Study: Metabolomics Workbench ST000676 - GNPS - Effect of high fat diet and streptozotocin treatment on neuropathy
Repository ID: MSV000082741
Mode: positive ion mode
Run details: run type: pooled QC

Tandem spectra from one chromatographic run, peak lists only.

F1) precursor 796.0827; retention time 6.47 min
m/z: 184.0746, 528.3502, 579.5369, 580.5378, 623.4997, 624.5128, 747.5042, 748.5186, 778.5590, 779.5510, 784.5851, 785.5903, 794.0330, 796.0743
Int.: 1000, 29, 236, 57, 115, 28, 101, 32, 27, 33, 562, 512, 32, 165

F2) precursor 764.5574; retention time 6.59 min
m/z: 184.0726, 186.0769, 579.5349, 581.4918, 623.5057, 705.4839, 764.5559
Int.: 17, 9, 397, 15, 27, 111, 1000

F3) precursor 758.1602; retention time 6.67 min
m/z: 125.0000, 184.0732, 185.0752, 739.6060
Int.: 29, 1000, 32, 25

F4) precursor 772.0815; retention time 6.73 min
m/z: 125.0003, 184.0725, 185.0760, 186.0756, 599.4962, 600.4990, 723.4788, 724.5076, 760.5832, 761.5894, 772.0727
Int.: 39, 1000, 130, 22, 22, 26, 22, 23, 263, 271, 90

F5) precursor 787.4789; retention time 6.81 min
m/z: 86.0982, 125.0001, 184.0732, 185.0757, 524.3749, 525.3739, 785.0931
Int.: 28, 77, 1000, 394, 22, 31, 135

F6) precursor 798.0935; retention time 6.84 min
m/z: 146.9818, 184.0740, 185.0733, 196.0735, 502.3223, 625.5048, 626.5073, 749.5117, 750.4988, 750.5226, 786.5972, 787.6063, 788.6103, 798.0952
Int.: 25, 571, 60, 23, 33, 129, 54, 170, 40, 86, 1000, 995, 36, 292

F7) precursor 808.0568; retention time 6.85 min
m/z: 146.9801, 184.0716, 506.3480, 603.5423, 625.5186, 749.5063, 786.5935, 786.6485, 787.5972, 788.5796, 788.6071, 788.6432, 805.9724, 806.0155
Int.: 55, 617, 44, 69, 399, 645, 644, 53, 1000, 83, 189, 95, 42, 27

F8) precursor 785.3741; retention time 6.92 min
m/z: 184.0732, 185.0779, 782.5648, 783.5710
Int.: 1000, 121, 25, 30

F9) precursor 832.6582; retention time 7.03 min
m/z: 184.0728, 627.5358, 649.5156, 745.5564, 773.5129, 774.6020
Int.: 228, 48, 768, 61, 789, 1000

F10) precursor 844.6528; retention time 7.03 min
m/z: 184.0728, 659.5992, 786.6006
Int.: 122, 21, 1000

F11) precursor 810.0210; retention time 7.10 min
m/z: 124.9988, 184.0737, 185.0772, 604.5348, 626.5176, 750.5255, 750.5822, 785.5745, 807.0452, 808.0153
Int.: 30, 1000, 24, 29, 121, 116, 27, 30, 21, 23

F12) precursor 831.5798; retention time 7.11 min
m/z: 184.0743, 186.0770, 528.3408, 534.5223, 535.5359, 553.5387, 648.5471, 744.5747, 748.6003, 771.4996, 771.5623, 772.5656, 773.6238, 813.6682
Int.: 481, 106, 80, 260, 144, 159, 184, 123, 82, 83, 83, 236, 1000, 85
